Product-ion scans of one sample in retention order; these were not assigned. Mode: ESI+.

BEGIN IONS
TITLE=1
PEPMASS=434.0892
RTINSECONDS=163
162.058 50
163.062 6
190.053 8
191.056 1
202.021 2
208.063 13
209.066 1
220.030 1
230.045 100
231.048 6
236.041 2
238.040 2
246.010 5
256.052 3
264.020 13
265.023 2
282.031 27
283.035 3
300.042 4
END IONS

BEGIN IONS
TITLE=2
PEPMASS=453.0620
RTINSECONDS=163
86.103 2
110.073 2
156.082 2
162.059 21
163.063 2
190.052 5
192.036 3
199.080 2
202.021 6
204.100 2
206.118 2
208.063 7
210.047 5
220.030 8
228.057 4
230.045 7
238.042 11
243.084 2
243.122 2
246.012 30
247.017 2
247.073 2
247.115 2
250.027 2
254.034 6
256.051 11
257.054 3
264.020 47
265.026 7
273.027 4
282.031 100
283.034 11
300.040 15
370.142 2
411.079 2
453.063 13
END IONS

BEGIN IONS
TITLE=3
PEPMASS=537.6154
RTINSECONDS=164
162.058 100
163.062 12
190.053 29
191.057 4
208.063 55
209.067 7
236.042 4
238.041 1
246.010 8
247.015 1
256.050 2
264.020 21
265.023 3
282.031 46
283.033 6
284.032 1
300.042 7
328.037 4
331.065 1
411.077 1
453.062 67
454.066 17
455.067 3
457.058 1
471.073 21
472.073 5
END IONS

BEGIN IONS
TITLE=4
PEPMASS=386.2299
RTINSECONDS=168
70.071 1
83.066 2
84.086 2
95.064 4
110.075 62
111.079 2
112.043 1
112.091 5
116.076 1
122.063 1
130.090 2
134.065 1
136.081 2
139.053 1
140.073 1
146.063 1
156.079 32
157.082 4
162.059 7
170.064 1
192.067 3
213.155 1
229.156 2
238.040 1
264.017 2
282.030 3
312.206 1
325.213 2
338.206 2
340.224 45
341.159 1
341.225 10
342.239 5
368.222 1
384.214 5
386.229 100
END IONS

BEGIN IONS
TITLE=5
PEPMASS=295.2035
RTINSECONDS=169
84.086 9
100.081 5
102.096 10
107.053 72
108.056 6
110.076 3
121.068 5
130.127 4
136.080 5
144.048 3
149.063 10
150.064 3
161.112 10
162.058 26
163.062 4
190.054 3
191.040 5
191.119 3
206.120 100
207.122 9
208.059 6
220.031 3
224.054 4
226.047 6
234.037 4
237.125 4
238.042 5
250.036 5
252.048 7
254.033 3
256.053 4
264.022 6
278.177 68
279.179 9
282.032 9
295.203 7
END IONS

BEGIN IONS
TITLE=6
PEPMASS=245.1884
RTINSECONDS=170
69.076 3
84.085 4
86.101 15
91.059 6
102.096 5
116.053 10
121.071 4
123.093 4
134.065 13
144.048 15
146.065 4
148.045 4
155.121 5
162.058 100
163.057 5
174.026 7
184.010 5
190.024 5
191.082 3
192.036 17
194.072 4
199.997 3
202.021 22
207.079 3
208.036 5
210.047 26
218.015 7
220.031 25
224.024 3
226.043 3
227.064 3
228.056 16
229.085 3
230.078 3
236.026 8
238.041 26
END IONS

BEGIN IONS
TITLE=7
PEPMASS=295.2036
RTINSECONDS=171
84.086 13
91.060 5
100.080 6
102.096 12
107.053 78
110.076 10
119.053 5
120.050 14
120.084 10
130.090 6
130.127 7
132.085 4
136.079 29
147.049 6
149.064 6
150.092 4
161.111 13
162.059 16
162.114 5
165.070 5
191.038 5
206.044 4
206.121 100
207.123 9
208.058 8
224.051 8
226.049 8
228.055 4
234.038 5
250.030 5
252.049 13
278.177 70
279.182 8
282.032 5
293.191 4
295.204 7
END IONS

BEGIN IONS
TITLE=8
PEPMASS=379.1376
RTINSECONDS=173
70.071 6
84.048 6
84.086 10
110.075 12
117.058 11
130.055 10
130.088 6
136.080 7
154.090 7
162.058 19
182.087 6
200.090 5
204.091 14
205.094 6
213.094 5
216.091 100
217.096 20
218.070 6
218.104 21
227.081 5
229.097 6
230.106 19
234.127 42
240.090 33
241.095 11
242.106 6
246.100 37
258.102 13
260.107 9
279.137 5
282.034 9
286.095 81
287.096 12
315.123 7
364.187 7
379.141 11
END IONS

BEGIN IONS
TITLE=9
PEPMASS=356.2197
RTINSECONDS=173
70.073 3
84.085 7
86.102 3
93.050 3
95.066 9
110.076 100
111.059 4
111.077 7
112.092 6
116.071 3
120.085 4
128.076 3
129.107 3
130.093 3
134.070 3
136.078 3
146.065 7
156.080 44
157.080 5
162.058 14
164.064 3
175.122 3
183.117 3
201.128 3
212.129 3
237.123 3
238.036 3
282.032 6
293.164 3
295.168 3
308.197 4
310.214 50
311.217 7
312.227 5
354.203 6
356.218 100
END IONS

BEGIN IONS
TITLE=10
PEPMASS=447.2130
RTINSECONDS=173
72.086 2
84.084 3
86.101 8
110.076 3
116.074 2
117.037 3
119.055 2
123.049 2
129.106 2
130.067 3
130.092 2
136.079 3
145.032 29
146.034 5
147.050 3
147.119 2
148.055 2
149.064 3
162.059 6
175.042 12
176.047 2
177.058 100
178.061 13
190.054 2
206.125 2
208.062 4
215.141 2
216.101 2
282.031 2
293.082 2
311.095 11
312.103 2
327.086 2
359.115 5
430.188 2
445.193 2
END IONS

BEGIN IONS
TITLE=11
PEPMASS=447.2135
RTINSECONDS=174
70.071 5
84.088 7
86.100 5
110.076 3
116.075 4
117.036 4
120.084 5
129.106 3
136.080 3
144.071 3
145.032 38
146.035 3
149.063 5
156.079 3
162.058 11
173.099 5
173.133 4
175.040 9
176.045 3
177.058 100
178.061 11
181.062 3
201.125 3
206.121 4
208.063 4
225.118 4
229.120 3
229.158 4
237.131 3
251.073 3
251.142 6
282.034 4
311.089 7
323.094 4
359.117 3
427.185 3
END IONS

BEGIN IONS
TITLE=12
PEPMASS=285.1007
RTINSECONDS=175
70.070 10
80.052 7
84.087 9
86.101 7
110.075 20
111.058 9
116.076 11
128.110 12
130.070 8
137.066 8
146.087 13
148.047 8
156.072 21
157.080 7
159.095 29
162.057 17
171.094 38
172.096 11
175.125 10
183.096 9
185.097 13
186.105 30
194.023 7
202.022 7
210.048 8
214.100 100
215.103 12
220.028 11
238.041 11
241.121 8
242.096 19
254.035 11
260.103 13
282.032 14
283.168 8
285.100 62
END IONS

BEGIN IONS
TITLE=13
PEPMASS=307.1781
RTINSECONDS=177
70.071 100
84.086 9
86.102 11
107.053 7
110.075 17
112.091 81
113.095 4
116.076 7
123.048 5
130.071 5
136.117 5
137.064 30
144.085 6
146.031 6
146.063 5
156.070 6
162.060 8
170.101 13
175.042 7
175.084 4
175.123 8
203.036 28
221.048 24
231.067 4
234.125 4
238.047 5
243.112 4
256.053 6
263.907 5
264.212 4
272.170 4
277.088 5
282.035 5
292.162 6
305.160 9
307.181 11
END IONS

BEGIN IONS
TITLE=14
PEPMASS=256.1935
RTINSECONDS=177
79.058 2
81.074 1
84.085 1
91.059 1
94.070 2
95.082 1
96.085 4
98.100 1
105.073 1
107.089 1
108.085 3
109.093 1
110.077 1
110.100 2
119.090 1
122.102 2
124.116 2
132.048 2
152.111 1
168.143 1
180.142 1
192.176 2
198.151 1
212.056 1
218.125 1
218.154 2
220.171 39
221.173 4
225.057 1
234.954 2
238.123 1
238.182 67
239.186 8
240.186 2
244.113 1
256.193 100
END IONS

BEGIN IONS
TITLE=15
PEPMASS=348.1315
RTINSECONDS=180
86.101 17
110.074 13
129.105 21
130.054 11
132.049 45
136.082 9
137.049 7
138.059 8
143.120 7
146.063 20
155.082 9
162.058 7
169.080 12
170.081 10
172.102 9
188.096 12
193.080 10
194.084 7
206.119 8
211.091 19
216.117 9
223.079 11
244.111 45
246.172 7
248.140 16
265.099 7
284.019 10
293.094 10
301.120 9
302.025 8
311.104 12
329.114 25
330.121 100
330.165 7
331.125 12
348.132 76
END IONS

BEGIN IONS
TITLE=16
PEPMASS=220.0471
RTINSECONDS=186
105.048 3
107.052 11
118.069 7
119.052 3
128.054 40
129.056 7
130.068 8
132.047 14
146.063 100
147.065 9
156.059 4
157.065 3
160.026 5
161.029 3
162.058 4
174.002 3
174.024 5
176.043 4
183.029 6
184.008 10
184.052 3
186.026 4
192.038 4
192.072 3
193.999 3
202.020 23
203.021 4
204.035 4
END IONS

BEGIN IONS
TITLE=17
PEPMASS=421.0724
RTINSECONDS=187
70.072 4
86.101 4
110.076 8
116.077 6
120.085 9
130.092 5
136.079 6
146.064 17
159.095 6
170.065 6
186.025 11
202.089 6
204.039 8
214.052 7
220.032 11
222.046 9
227.090 4
230.015 20
231.115 5
238.040 16
240.056 17
248.026 54
249.026 9
258.188 8
264.128 4
266.036 100
267.039 15
275.213 11
276.199 26
277.202 6
284.045 15
321.221 17
339.228 37
340.233 7
418.132 7
421.073 7
END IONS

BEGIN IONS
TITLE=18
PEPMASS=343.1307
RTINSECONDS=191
84.085 3
86.101 17
108.049 5
110.075 5
114.042 3
116.074 8
120.085 5
130.087 3
136.080 3
137.065 4
138.058 3
140.073 4
146.064 5
152.077 3
166.053 3
168.070 5
173.110 5
183.077 3
186.097 2
192.052 3
199.184 5
204.065 3
213.069 19
218.117 3
223.055 3
233.061 3
248.027 5
253.151 4
266.035 4
267.101 3
269.060 4
297.142 2
300.209 2
325.120 7
341.177 2
343.132 100
END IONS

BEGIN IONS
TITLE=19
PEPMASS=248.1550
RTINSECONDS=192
84.086 14
91.059 8
103.058 5
104.066 6
105.048 3
107.053 12
110.101 3
112.116 23
113.076 12
119.053 6
120.061 8
129.143 3
131.053 12
132.059 3
141.073 3
154.082 3
155.122 57
156.124 5
163.042 4
169.105 3
178.081 6
179.090 7
181.066 3
182.075 6
197.062 3
197.099 5
197.131 4
207.083 5
208.089 3
210.070 16
211.075 5
212.178 3
225.094 100
226.096 15
229.205 3
238.040 3
END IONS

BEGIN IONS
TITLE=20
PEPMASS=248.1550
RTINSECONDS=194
84.086 15
91.059 11
101.076 3
103.059 6
104.066 6
107.054 14
110.101 3
112.116 22
113.075 13
113.120 2
119.053 7
120.061 10
121.068 2
123.049 3
129.143 4
131.053 11
135.047 2
141.073 4
153.107 2
154.080 3
155.122 61
156.124 4
163.043 4
178.081 5
179.089 7
181.068 4
182.075 7
197.099 5
197.133 3
207.083 5
210.071 15
211.076 5
212.179 3
225.094 100
226.097 14
229.206 5
END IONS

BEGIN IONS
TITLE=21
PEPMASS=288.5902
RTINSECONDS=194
72.086 25
81.077 7
84.085 11
86.102 7
91.058 9
93.073 7
107.053 56
110.074 12
130.069 10
149.065 13
157.105 8
162.065 14
163.081 6
179.006 12
197.018 12
198.096 7
202.023 7
203.003 31
205.022 9
206.120 75
221.015 37
222.023 8
223.029 11
225.103 9
226.092 7
227.121 10
238.047 12
239.026 100
240.028 15
241.039 11
257.037 48
258.960 12
276.973 8
277.087 7
277.191 17
287.022 7
END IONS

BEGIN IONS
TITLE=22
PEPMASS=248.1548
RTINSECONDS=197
84.086 17
91.059 10
103.059 6
104.066 6
105.048 2
107.053 12
110.101 4
112.116 23
113.075 15
119.053 8
120.061 9
121.068 2
129.142 5
131.053 11
132.058 2
141.074 2
153.074 2
153.106 3
154.082 3
155.122 56
156.125 5
163.042 3
178.081 4
179.088 6
181.069 4
182.075 8
197.062 2
197.098 5
197.131 2
207.083 7
210.070 15
211.076 5
212.179 4
225.094 100
226.096 14
229.204 3
END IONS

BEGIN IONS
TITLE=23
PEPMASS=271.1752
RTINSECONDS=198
72.087 3
84.086 17
91.059 3
103.057 4
105.049 4
105.074 3
107.053 100
108.057 9
110.101 2
112.116 40
113.075 10
113.118 3
121.069 9
129.142 7
132.061 3
133.068 6
134.076 7
135.049 18
135.084 2
148.055 6
149.064 4
150.071 51
151.077 10
155.121 48
156.127 4
163.079 18
164.083 4
165.094 22
166.095 3
187.034 2
191.073 47
192.078 5
197.132 4
206.121 14
212.177 5
229.206 6
END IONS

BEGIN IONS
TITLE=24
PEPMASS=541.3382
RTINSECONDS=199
112.116 8
129.142 14
136.081 2
151.078 9
155.121 5
191.073 69
192.077 8
200.094 2
206.120 7
207.118 2
247.146 4
248.130 11
249.131 2
265.157 7
277.192 6
279.168 2
293.151 2
295.167 8
303.173 7
313.176 3
319.201 5
320.203 2
351.276 3
360.228 4
362.245 7
363.247 2
375.276 2
377.256 30
378.259 8
393.287 3
394.290 2
458.267 6
459.268 2
467.252 2
524.313 5
541.339 100
END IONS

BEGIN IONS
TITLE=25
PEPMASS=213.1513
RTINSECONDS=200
67.051 2
77.044 3
79.059 18
81.075 6
83.055 3
84.966 1
91.059 14
93.074 34
94.077 2
95.054 2
95.091 3
97.069 4
105.049 10
105.074 5
106.051 2
107.053 2
107.089 24
111.082 2
119.064 1
119.090 2
121.070 2
121.105 2
123.084 1
125.064 4
131.089 2
133.105 14
134.109 1
135.120 100
136.123 7
139.079 3
149.135 5
151.112 2
153.096 1
153.132 2
159.121 3
177.130 2
END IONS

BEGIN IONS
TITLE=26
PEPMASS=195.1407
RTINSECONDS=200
77.041 5
79.059 19
81.076 7
83.055 5
91.060 10
93.074 28
95.054 4
97.069 3
105.048 8
105.074 6
107.053 6
107.090 22
115.059 4
116.032 3
123.044 2
129.056 6
131.089 4
132.049 3
133.105 13
135.044 4
135.121 100
136.125 8
147.067 12
149.132 4
174.984 3
END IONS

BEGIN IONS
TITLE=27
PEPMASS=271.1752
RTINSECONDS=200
79.059 4
84.086 20
103.058 5
107.053 100
108.056 7
110.103 4
112.116 34
113.075 13
121.069 7
123.045 4
129.144 8
133.069 7
134.077 5
135.046 15
145.104 4
147.046 5
148.055 8
149.064 3
150.070 48
151.076 6
155.121 45
156.124 5
162.058 4
163.080 24
164.083 4
165.095 23
191.073 36
192.076 5
197.133 4
206.120 10
211.037 3
212.180 5
229.206 4
251.104 4
269.108 4
269.135 5
END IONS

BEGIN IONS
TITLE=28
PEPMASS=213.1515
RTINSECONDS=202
77.043 2
79.060 13
81.075 5
83.054 7
84.084 2
84.964 3
91.059 5
93.075 27
94.077 2
95.053 2
95.090 4
97.068 3
105.051 4
105.074 8
107.051 2
107.090 20
109.069 3
117.074 3
119.086 2
121.069 2
131.089 3
133.105 11
135.087 3
135.120 100
136.123 7
139.079 3
149.136 7
151.116 2
153.130 4
159.126 3
168.082 2
177.128 3
195.097 1
END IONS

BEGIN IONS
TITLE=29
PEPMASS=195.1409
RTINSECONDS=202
79.060 10
81.076 13
91.059 22
93.074 24
103.063 5
105.050 9
105.074 15
107.053 5
107.089 20
129.055 9
131.092 7
133.105 16
135.048 21
135.121 100
136.123 6
137.104 5
147.068 10
174.980 7
END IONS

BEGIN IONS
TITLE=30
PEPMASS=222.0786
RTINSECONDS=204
92.055 1
107.053 18
108.056 1
116.054 8
134.064 12
144.048 18
145.052 1
148.042 6
162.058 100
163.062 6
206.121 4
END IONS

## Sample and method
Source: Mus musculus
MS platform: impact
Health: Chagas disease (infected)
Latitude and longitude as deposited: 32.84 N, 117.26 W
Time: day 90 post-infection
Extract: 50% methanol
Material: feces
Method: LC-MS C18 positive ESI, maXis Impact
Treatment: Trypanosoma cruzi infection (CL+Luc)
Infection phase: post
MassIVE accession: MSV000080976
